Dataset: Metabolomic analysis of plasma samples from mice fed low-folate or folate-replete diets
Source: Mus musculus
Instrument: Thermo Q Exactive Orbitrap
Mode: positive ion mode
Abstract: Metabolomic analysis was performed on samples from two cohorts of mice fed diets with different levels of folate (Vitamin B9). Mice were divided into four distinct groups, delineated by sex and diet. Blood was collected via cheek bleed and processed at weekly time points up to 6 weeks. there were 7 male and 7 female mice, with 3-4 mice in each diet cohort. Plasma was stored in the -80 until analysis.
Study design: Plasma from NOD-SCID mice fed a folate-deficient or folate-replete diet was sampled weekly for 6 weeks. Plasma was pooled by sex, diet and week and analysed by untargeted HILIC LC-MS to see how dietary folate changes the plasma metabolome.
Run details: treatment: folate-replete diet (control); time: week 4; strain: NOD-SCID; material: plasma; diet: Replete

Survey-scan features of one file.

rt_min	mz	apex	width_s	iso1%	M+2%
19.70	239.139	4.3e5	84	-	-
19.70	186.944	1.6e5	64	-	-
19.70	400.244	1.5e5	80	-	-
19.70	241.155	1.4e5	84	-	-
19.70	100.076	1.2e5	116	-	-
19.70	128.071	9.0e4	109	-	-
19.70	199.169	8.3e4	106	-	-
19.72	126.103	1.8e5	120	-	-
19.72	197.017	1.0e5	55	-	-
19.72	173.137	7.4e4	88	-	-
19.74	228.196	2.0e5	107	-	-
19.74	296.926	1.6e5	56	-	-
19.78	112.087	6.2e5	122	-	-
19.78	175.119	3.8e5	80	-	-
19.78	212.087	2.7e5	75	-	-
19.78	172.116	1.1e5	95	-	-
19.78	274.932	9.6e4	44	-	-
19.78	154.044	8.9e4	109	-	-
19.78	142.086	7.2e4	83	-	-
19.82	313.175	1.2e5	75	-	-
19.84	194.085	3.2e5	75	-	-
19.84	374.903	3.1e5	49	-	-
19.84	214.099	2.9e5	77	-	-
19.84	198.001	1.6e5	60	-	-
19.84	74.060	1.1e5	110	-	-
19.87	212.106	3.2e5	80	-	-
19.87	351.937	1.9e5	38	-	-
19.87	158.154	1.8e5	273	-	-
19.87	375.937	1.2e5	38	-	-
19.87	119.040	9.9e4	60	-	-
19.87	205.086	9.7e4	108	-	-
19.89	95.060	8.5e5	250	-	-
19.89	104.071	2.7e5	80	-	-
19.89	202.180	1.8e5	120	-	-
19.89	452.880	1.4e5	32	-	-
19.89	212.081	1.2e5	77	-	-
19.89	111.055	1.2e5	110	-	-
19.89	212.016	1.0e5	12	-	-
19.91	102.055	9.3e5	293	-	-
19.91	445.164	3.3e5	38	-	-
19.91	233.967	1.5e5	40	-	-
19.91	438.841	1.2e5	52	-	-
19.91	173.117	9.3e4	89	-	-
19.91	130.159	7.5e4	107	-	-
19.93	143.040	3.2e5	79	-	-
19.93	257.149	1.2e5	86	-	-
19.93	139.050	9.4e4	83	-	-
19.93	261.121	8.8e4	52	-	-
19.95	152.047	2.9e5	109	-	-
19.95	365.207	1.5e5	82	-	-
19.95	186.124	1.3e5	113	-	-
19.95	297.960	1.0e5	51	-	-
19.95	74.096	9.6e4	115	-	-
19.95	174.001	9.0e4	49	-	-
19.95	165.088	7.8e4	71	-	-
19.97	156.077	2.5e5	72	-	-
19.97	213.094	2.1e5	82	-	-
19.97	120.024	1.3e5	77	-	-
19.97	162.929	1.2e5	56	-	-
19.97	97.991	1.1e5	72	-	-
19.97	378.900	9.2e4	22	-	-
19.97	171.138	8.2e4	102	-	-
19.99	193.095	1.6e5	45	-	-
19.99	116.071	1.3e5	79	-	-
19.99	273.960	9.0e4	51	-	-
19.99	274.994	7.7e4	36	-	-
22.71	1089.645	7.2e4	2	-	-
23.64	1081.242	7.3e4	2	-	-
26.93	1092.280	7.7e4	1	-	-
27.01	1092.038	7.6e4	2	-	-
27.07	1095.152	7.7e4	2	-	-
27.12	1089.155	9.9e4	1	-	-
27.14	1096.913	7.1e4	2	-	-
27.18	1091.788	9.3e4	5	-	-
27.24	1079.545	7.4e4	2	-	-
27.25	1078.790	7.8e4	1	-	-
27.27	1097.518	1.0e5	3	-	-
27.29	1091.537	1.2e5	5	-	-
27.29	1055.022	7.1e4	2	-	-
27.31	1091.408	7.8e4	2	-	-
27.31	1089.283	7.3e4	5	-	-
27.31	1027.860	7.1e4	2	-	-
27.33	1073.055	7.6e4	2	-	-
27.36	1092.283	7.8e4	5	-	-
27.36	1089.039	7.5e4	2	-	-
27.38	1093.179	7.9e4	1	-	-
27.40	1090.290	1.0e5	2	-	-
27.40	1066.968	7.0e4	3	-	-
27.40	1084.696	8.0e4	2	-	-
27.44	1046.219	8.9e4	3	-	-
27.45	1095.803	7.7e4	2	-	-
27.46	1096.173	9.9e4	2	-	-
27.46	1089.153	8.1e4	2	-	-
27.47	1084.162	1.0e5	2	-	-
27.47	1089.035	9.0e4	1	-	-
27.47	1054.366	8.1e4	2	-	-
27.48	1089.782	2.2e5	6	-	-
27.48	1092.282	1.4e5	1	-	-
27.48	1097.653	8.1e4	2	-	-
27.48	1091.660	2.5e5	3	34	-
27.48	1091.407	1.8e5	2	65	-
27.48	1061.845	9.2e4	2	-	-
27.48	1062.334	8.8e4	2	-	-
27.49	1091.786	2.5e5	5	-	-
27.49	1044.490	1.0e5	1	-	-
27.49	1091.537	3.0e5	3	-	-
27.49	1055.375	8.9e4	2	-	-
27.50	1095.146	8.4e4	2	-	-
27.50	1098.450	8.1e4	2	-	-
27.50	1089.657	2.3e5	7	-	-
27.50	1026.927	8.8e4	3	-	-
27.51	1045.280	1.6e5	2	-	-
27.51	1095.030	8.0e4	2	-	-
27.51	1040.947	7.8e4	2	-	-
27.51	1032.318	7.2e4	1	-	-
27.51	1089.281	2.3e5	8	18	89
27.51	1094.779	1.7e5	2	-	-
27.51	1087.330	1.2e5	1	-	-
27.51	1068.599	9.8e4	2	-	-
27.51	1096.286	8.3e4	1	-	-
27.52	1097.160	1.2e5	1	-	-
27.52	1035.492	8.5e4	2	-	-
27.52	1090.033	2.9e5	1	-	-
27.52	1089.153	1.8e5	2	-	-
27.52	1063.738	7.7e4	2	-	-
27.52	1052.459	7.0e4	3	-	-
27.52	1031.723	8.7e4	3	-	-
27.52	1094.902	7.6e4	5	-	-
27.53	1091.910	2.2e5	2	-	-
27.53	1089.906	1.8e5	10	-	-
27.53	1066.828	9.0e4	3	-	-
27.53	1070.404	7.2e4	3	-	-
27.53	1092.034	2.8e5	3	-	-
27.53	1061.846	1.4e5	3	-	-
27.53	1067.197	1.0e5	3	-	-
27.53	1043.142	8.5e4	2	-	-
27.53	1056.401	8.1e4	2	-	-
27.54	1092.158	2.1e5	3	-	-
27.54	1096.723	1.5e5	3	-	-
27.54	1094.152	9.6e4	4	84	-
27.54	1068.696	9.6e4	5	-	-
27.54	1070.476	8.6e4	4	-	-
27.54	1049.041	8.5e4	2	-	-
27.54	1067.917	8.4e4	3	-	-
27.54	1090.154	1.7e5	2	-	-
27.54	1042.215	1.4e5	1	-	-
27.54	1082.239	1.2e5	3	-	-
27.54	1075.497	9.9e4	3	-	-
27.54	1017.418	9.4e4	2	-	-
27.54	1072.282	9.3e4	2	-	-
27.55	1091.410	2.1e5	6	-	-
27.55	1071.995	1.1e5	3	-	-
27.55	1093.032	7.2e4	4	-	-
27.55	1079.764	7.1e4	2	-	-
27.55	1089.408	2.8e5	6	-	-
27.55	1059.685	9.4e4	2	-	-
27.55	1062.498	9.2e4	2	-	-
27.55	1025.291	8.8e4	3	-	-
27.56	1089.031	1.2e5	4	-	-
27.56	1075.567	1.1e5	2	-	-
27.56	1065.833	8.5e4	2	-	-
27.56	1068.500	7.9e4	2	-	-
27.56	1070.703	1.5e5	3	-	-
27.56	1078.255	1.3e5	2	-	-
27.56	1040.270	1.2e5	3	-	-
27.56	1036.943	9.6e4	2	-	-
27.56	1060.911	7.9e4	2	-	-
27.56	1041.948	8.4e4	8	-	-
27.56	1078.773	7.6e4	3	-	-
27.57	1052.758	7.3e4	2	-	-
27.57	1052.642	8.3e4	3	-	-
27.58	1034.468	1.3e5	2	-	-
27.58	1006.132	1.2e5	3	-	-
27.58	1059.832	1.1e5	3	-	-
27.58	1050.142	1.0e5	3	-	-
27.58	1087.439	9.0e4	2	-	-
27.59	1084.060	1.8e5	3	-	-
27.59	1038.570	1.1e5	1	-	-
27.59	1056.141	9.9e4	2	-	-
27.59	1056.249	8.5e4	2	-	-
27.59	1047.548	7.2e4	2	-	-
27.59	1089.532	3.2e5	2	-	-
27.59	1073.425	2.3e5	3	-	-
27.59	1074.490	1.3e5	1	-	-
27.59	1048.871	1.2e5	1	-	-
27.59	1092.664	1.1e5	3	-	-
27.59	1075.652	1.0e5	5	-	-
27.59	1050.694	9.9e4	2	-	-
27.59	1090.934	8.1e4	2	-	-
27.60	1094.806	1.2e5	2	-	-
27.60	1081.032	1.1e5	3	-	-
27.60	1092.404	1.1e5	7	-	-
27.60	1061.985	1.1e5	2	-	-
27.60	1047.279	9.5e4	3	-	-
27.60	1040.626	9.4e4	5	-	-
27.60	1040.316	8.2e4	3	-	-
27.60	1063.842	7.3e4	2	-	-
27.60	1076.735	9.6e4	3	-	-
27.60	1028.887	8.2e4	3	-	-
27.60	1070.384	7.8e4	2	-	-
